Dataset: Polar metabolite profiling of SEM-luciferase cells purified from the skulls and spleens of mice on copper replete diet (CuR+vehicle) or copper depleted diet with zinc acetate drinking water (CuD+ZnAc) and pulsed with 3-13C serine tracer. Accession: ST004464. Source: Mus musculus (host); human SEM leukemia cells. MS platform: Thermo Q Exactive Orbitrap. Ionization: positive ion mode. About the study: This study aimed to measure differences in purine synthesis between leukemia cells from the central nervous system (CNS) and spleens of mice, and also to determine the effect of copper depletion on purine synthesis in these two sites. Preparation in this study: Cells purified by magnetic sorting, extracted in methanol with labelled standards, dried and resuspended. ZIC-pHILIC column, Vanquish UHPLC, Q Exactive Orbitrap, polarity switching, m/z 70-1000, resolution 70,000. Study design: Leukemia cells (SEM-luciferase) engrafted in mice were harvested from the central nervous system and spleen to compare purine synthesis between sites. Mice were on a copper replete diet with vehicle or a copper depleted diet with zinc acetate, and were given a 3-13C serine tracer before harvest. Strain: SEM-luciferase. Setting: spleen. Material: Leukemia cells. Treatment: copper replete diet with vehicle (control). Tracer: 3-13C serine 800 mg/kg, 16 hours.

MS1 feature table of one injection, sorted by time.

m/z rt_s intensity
332.047 341 9.6e5
410.051 341 7.5e5
388.029 341 7.3e5
347.056 341 7.0e5
119.016 341 6.0e5
354.027 341 5.7e5
366.048 341 3.6e5
348.040 341 3.5e5
118.082 341 3.4e5
185.164 341 3.3e5
409.055 341 1.9e5
118.092 341 1.7e5
211.179 341 1.4e5
191.066 341 1.2e5
86.060 341 8.3e4
171.095 343 8.0e5
134.117 343 3.1e5
118.089 343 3.0e5
199.143 343 1.1e5
118.093 343 9.7e4
135.080 343 8.2e4
146.117 344 4.5e5
186.148 345 9.7e4
205.117 345 8.2e4
545.997 346 1.9e5
123.096 346 1.5e5
357.198 346 8.9e4
77.091 347 8.3e5
428.059 347 2.7e5
128.034 347 1.2e5
476.277 347 9.0e4
378.151 347 8.5e4
113.071 347 8.3e4
410.051 348 4.6e5
116.066 348 3.0e5
242.218 348 1.9e5
286.024 348 1.8e5
96.080 348 1.2e5
349.072 349 4.9e5
332.047 349 4.2e5
159.112 349 3.1e5
118.122 349 3.0e5
168.076 349 2.3e5
283.069 349 1.2e5
459.949 351 3.9e5
118.081 351 2.6e5
513.053 351 1.5e5
443.309 351 1.2e5
461.947 351 8.9e4
354.211 351 8.6e4
188.127 351 8.4e4
129.065 351 8.4e4
128.143 352 3.7e5
736.510 352 8.9e4
543.981 353 1.6e5
854.859 353 1.5e5
152.056 354 1.5e5
150.091 354 1.3e5
256.169 354 1.1e5
356.263 354 1.1e5
192.074 354 1.0e5
234.072 354 9.2e4
744.556 354 9.0e4
183.061 355 4.0e5
73.084 355 2.1e5
500.972 355 1.7e5
456.891 355 1.6e5
460.951 355 1.4e5
500.341 355 1.3e5
514.025 355 9.4e4
493.284 355 9.1e4
477.957 355 9.0e4
172.096 355 8.9e4
764.542 355 8.2e4
118.122 356 9.5e5
219.016 356 2.0e5
305.146 356 1.3e5
101.107 356 1.1e5
117.067 358 5.9e5
166.051 358 2.4e5
858.868 358 1.4e5
290.231 358 1.4e5
512.010 358 1.2e5
131.085 358 1.2e5
224.085 358 8.5e4
116.074 359 8.0e5
852.860 359 5.5e5
206.076 359 3.9e5
117.076 359 2.0e5
117.077 359 1.8e5
124.024 359 1.4e5
127.050 359 9.0e4
86.060 360 9.1e4
121.081 362 4.3e5
636.007 362 2.6e5
280.081 362 2.4e5
270.066 362 1.6e5
514.281 362 1.4e5
247.134 362 1.2e5
260.189 362 1.1e5
273.025 362 8.7e4
75.075 363 4.4e5
201.159 363 2.6e5
439.076 363 1.5e5
457.295 363 1.2e5
784.927 363 1.1e5
135.101 363 1.0e5
186.112 363 1.0e5
306.252 364 3.3e5
116.037 364 3.1e5
116.078 364 2.2e5
146.026 364 1.8e5
558.900 364 1.4e5
171.076 364 1.1e5
295.117 364 1.0e5
118.074 366 6.9e5
304.139 366 4.3e5
116.105 366 3.3e5
404.097 366 1.8e5
358.145 366 1.5e5
205.189 366 9.1e4
226.119 367 6.0e5
461.332 367 3.3e5
261.137 367 2.5e5
373.153 367 1.9e5
116.079 367 1.8e5
244.075 367 1.8e5
159.076 367 1.7e5
158.026 367 1.3e5
345.065 367 1.3e5
214.226 367 1.3e5
333.007 367 1.1e5
287.243 367 1.1e5
198.075 367 1.0e5
116.066 368 1.0e6
189.123 368 6.8e5
228.084 368 4.5e5
116.076 368 4.2e5
366.986 368 4.0e5
141.065 368 3.5e5
116.103 368 3.4e5
176.037 368 2.7e5
203.102 368 2.7e5
238.070 368 2.3e5
217.079 368 1.3e5
257.071 368 1.1e5
213.158 368 1.0e5
463.063 369 1.2e6
189.086 369 7.6e5
202.070 369 5.1e5
462.066 369 2.7e5
172.060 369 2.1e5
806.911 369 2.0e5
780.447 369 1.5e5
177.142 369 1.4e5
420.296 369 1.2e5
786.133 370 1.2e6
229.150 370 1.0e6
139.050 370 9.6e5
182.047 370 8.4e5
206.100 370 7.1e5
258.101 370 4.7e5
212.210 370 4.2e5
501.360 370 3.6e5
350.961 370 3.3e5
283.123 370 3.2e5
310.164 370 3.1e5
176.128 370 2.7e5
410.947 370 2.6e5
221.089 370 2.2e5
157.060 370 2.1e5
385.055 370 1.9e5
559.965 370 1.7e5
233.061 370 1.3e5
338.121 370 1.1e5
194.047 371 1.2e6
155.010 371 9.0e5
244.088 371 6.6e5
217.115 371 5.9e5
814.431 371 4.2e5
542.926 371 4.1e5
187.107 371 4.0e5
457.086 371 3.6e5
116.036 371 3.4e5
441.078 371 3.4e5
172.152 371 3.3e5
247.123 371 2.6e5
808.115 371 1.5e5
210.059 371 1.4e5
424.085 371 1.3e5
184.180 373 8.6e5
955.318 373 4.7e5
424.067 373 4.3e5
171.089 373 3.8e5
480.086 373 3.2e5
182.071 373 2.9e5
343.243 373 2.6e5
116.077 373 2.6e5
380.136 373 2.0e5
363.076 373 1.9e5
184.060 373 1.8e5
357.198 373 1.5e5
203.061 373 1.4e5
348.054 373 1.2e5
322.063 374 1.1e6
115.123 374 8.0e5
384.134 374 6.5e5
263.083 374 5.3e5
778.485 374 4.7e5
149.044 374 2.9e5
145.169 374 2.8e5
152.037 374 2.6e5
359.238 374 2.3e5
176.992 374 2.2e5
429.363 374 1.8e5
382.115 374 1.8e5
273.100 374 1.7e5
347.081 374 1.7e5
271.054 374 1.4e5
144.138 374 1.2e5
499.037 375 3.9e5
142.095 375 3.9e5
126.102 375 3.7e5
160.096 375 3.5e5
447.029 375 2.9e5
555.079 375 2.8e5
309.126 375 2.7e5
206.079 375 2.5e5
155.033 375 1.9e5
389.012 375 1.7e5
327.018 375 1.4e5
182.014 375 1.4e5
191.033 375 1.2e5
71.938 375 1.1e5
228.083 376 1.1e6
118.065 376 1.0e6
197.044 376 1.0e6
367.031 376 4.2e5
183.028 376 3.9e5
137.059 376 3.5e5
171.074 376 3.3e5
183.077 376 3.1e5
91.054 376 2.4e5
358.351 376 2.1e5
186.112 376 1.9e5
112.095 376 1.9e5
267.040 376 1.8e5
280.153 376 1.7e5
569.075 376 1.6e5
167.033 376 1.5e5
260.189 376 1.5e5
129.102 376 1.2e5
130.067 377 9.2e5
279.062 377 6.1e5
97.076 377 4.1e5
141.018 377 4.0e5
173.044 377 2.6e5
326.071 377 2.5e5
117.102 377 2.5e5
278.078 377 2.5e5
547.093 377 2.4e5
95.060 377 1.9e5
164.070 377 1.8e5
349.060 377 1.7e5
114.066 377 1.5e5
194.112 377 1.4e5
736.510 377 1.1e5
127.075 378 6.8e5
156.074 378 5.6e5
301.041 378 5.1e5
322.119 378 4.2e5
144.096 378 3.4e5
129.064 378 1.9e5
144.157 378 1.8e5
245.047 378 1.7e5
173.201 378 1.7e5
132.065 378 1.3e5
261.053 379 1.0e6
307.028 379 8.5e5
454.151 379 7.6e5
301.021 379 7.3e5
319.050 379 6.3e5
121.064 379 5.4e5
182.072 379 5.3e5
113.023 379 4.0e5
260.069 379 2.1e5
162.008 379 1.7e5
262.084 381 1.0e6
437.067 381 9.3e5
410.352 381 9.0e5
122.071 381 8.1e5
209.043 381 7.5e5
140.081 381 7.0e5
165.086 381 5.5e5
125.070 381 5.4e5
289.063 381 5.3e5
182.164 381 5.0e5
460.028 381 4.2e5
173.081 381 4.1e5
156.149 381 4.0e5
485.041 381 3.9e5
110.071 381 3.3e5
165.113 381 3.3e5
152.070 381 2.7e5
226.042 381 2.6e5
185.044 381 2.6e5
159.148 381 2.1e5
150.997 381 1.7e5
294.072 381 1.7e5
168.076 381 1.7e5
658.476 381 1.5e5
744.556 381 1.5e5
702.979 382 4.3e5
224.056 382 3.1e5
290.259 382 2.3e5
353.308 382 2.1e5
209.075 382 1.7e5
122.080 382 1.3e5
73.076 383 5.1e5
156.076 383 3.4e5
402.108 383 2.5e5
413.371 383 2.2e5
179.063 383 2.2e5
750.375 383 1.7e5
228.055 383 1.4e5
420.296 383 1.2e5
146.081 384 9.0e5
162.105 384 7.5e5
614.450 384 2.5e5
118.081 384 2.3e5
363.075 384 2.1e5
118.089 384 1.9e5
96.080 384 1.7e5
442.339 385 2.6e5
243.044 385 2.5e5
162.056 385 2.1e5
343.279 385 1.4e5
164.055 385 1.1e5
144.065 386 7.6e5
162.118 386 6.2e5
171.185 386 6.0e5
163.109 386 4.8e5
426.346 386 3.1e5
368.080 386 2.5e5
704.545 386 2.3e5
329.034 386 2.1e5
135.101 386 1.7e5
84.044 386 1.7e5
120.090 386 1.4e5
180.068 386 1.4e5
203.061 386 1.3e5
736.510 386 1.3e5
198.075 387 7.7e5
723.480 387 2.9e5
208.101 387 1.9e5
157.097 387 1.7e5
809.557 387 1.6e5
197.137 387 1.5e5
242.170 387 1.5e5
86.060 387 1.5e5
87.091 387 1.4e5
199.143 387 1.2e5
307.054 389 1.2e6
328.096 389 2.5e5
118.090 389 2.3e5
153.040 389 1.9e5
747.576 389 1.5e5
486.326 389 1.4e5
556.408 389 1.4e5
214.226 389 1.4e5
489.332 389 1.4e5
147.114 389 1.2e5
289.239 389 1.0e5
440.918 390 1.1e6
371.094 390 6.4e5
275.066 390 5.3e5
255.003 390 2.3e5
137.065 390 1.8e5
102.091 390 1.8e5
234.093 391 3.8e5
247.160 391 2.5e5
207.016 391 2.0e5
180.101 391 2.0e5
744.557 391 1.4e5
89.115 392 4.5e5
144.101 392 2.9e5
146.111 392 1.7e5
449.312 392 1.3e5
274.180 393 2.6e5
128.953 393 1.6e5
240.191 393 1.2e5
412.368 394 7.5e5
173.091 394 7.3e5
286.239 394 6.5e5
236.010 394 5.4e5
518.224 394 3.5e5
227.180 394 2.6e5
411.355 394 2.5e5
385.055 394 2.3e5
309.029 394 2.2e5
